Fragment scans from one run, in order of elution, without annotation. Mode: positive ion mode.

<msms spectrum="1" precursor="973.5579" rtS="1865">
<mz>309.205 339.349 353.369 383.339 397.300 441.473 485.455 723.598 885.808 929.704</mz>
<RelativeIntensity>47 52 35 37 40 37 36 100 40 69</RelativeIntensity>
</msms>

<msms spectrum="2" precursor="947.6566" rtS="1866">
<mz>265.265 313.318 353.351 357.346 397.346 485.385 529.320 723.544 859.631 903.591</mz>
<RelativeIntensity>54 89 55 100 43 55 38 76 63 58</RelativeIntensity>
</msms>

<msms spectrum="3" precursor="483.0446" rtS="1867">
<mz>221.228 243.284 251.810 273.788 341.976 362.260 363.009 370.797 371.435 474.461</mz>
<RelativeIntensity>21 14 12 12 21 100 25 48 20 25</RelativeIntensity>
</msms>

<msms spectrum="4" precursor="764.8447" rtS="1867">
<mz>197.235 677.676 695.719 696.685 728.762 729.707 746.819 747.810 748.736 749.777</mz>
<RelativeIntensity>5 10 20 9 10 14 100 95 37 7</RelativeIntensity>
</msms>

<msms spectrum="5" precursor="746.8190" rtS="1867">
<mz>659.681 660.680 675.565 676.696 677.740 678.745 728.756 729.758 730.760 731.682</mz>
<RelativeIntensity>5 3 5 4 11 7 38 100 49 11</RelativeIntensity>
</msms>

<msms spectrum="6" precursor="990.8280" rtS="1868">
<mz>309.265 339.366 353.334 383.281 485.401 829.825 971.647 973.643 974.727 988.822</mz>
<RelativeIntensity>4 5 4 4 4 4 11 100 47 10</RelativeIntensity>
</msms>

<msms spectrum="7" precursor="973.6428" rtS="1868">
<mz>221.147 309.302 339.313 353.258 397.268 485.443 529.511 723.453 885.599 929.596</mz>
<RelativeIntensity>42 62 38 38 56 41 52 100 55 70</RelativeIntensity>
</msms>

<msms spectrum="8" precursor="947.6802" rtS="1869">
<mz>265.271 309.267 313.257 353.184 357.272 441.375 485.452 723.445 859.484 903.638</mz>
<RelativeIntensity>65 57 75 55 100 65 44 64 61 91</RelativeIntensity>
</msms>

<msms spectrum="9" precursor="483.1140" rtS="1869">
<mz>133.083 221.258 229.794 265.235 273.819 341.692 357.205 362.449 370.942 474.501</mz>
<RelativeIntensity>10 19 13 8 9 14 9 100 56 22</RelativeIntensity>
</msms>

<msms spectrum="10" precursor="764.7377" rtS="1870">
<mz>197.135 677.604 695.640 696.799 728.803 729.810 746.707 747.733 748.791 749.758</mz>
<RelativeIntensity>5 10 16 8 10 12 83 100 38 5</RelativeIntensity>
</msms>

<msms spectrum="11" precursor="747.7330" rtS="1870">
<mz>659.722 675.639 676.756 677.736 678.683 702.722 728.969 729.735 730.712 731.731</mz>
<RelativeIntensity>3 9 4 9 5 4 54 100 48 11</RelativeIntensity>
</msms>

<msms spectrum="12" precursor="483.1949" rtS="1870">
<mz>199.254 221.231 243.303 251.782 273.815 341.915 362.255 362.945 370.948 467.496</mz>
<RelativeIntensity>14 25 15 16 14 29 100 51 85 14</RelativeIntensity>
</msms>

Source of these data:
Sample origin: Halalkaliarchaeum desulfuricum
Mass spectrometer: LTQ XL
Preparation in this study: Freeze-dried biomass extracted by modified Bligh-Dyer, redissolved in hexane:isopropanol:water, analysed by normal-phase HPLC-ion trap MS (LTQ XL).
Material: archaeal biomass lipid extract
Setting: hypersaline lake isolate
Data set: Lipidome of archaea From Hypersaline Lakes2
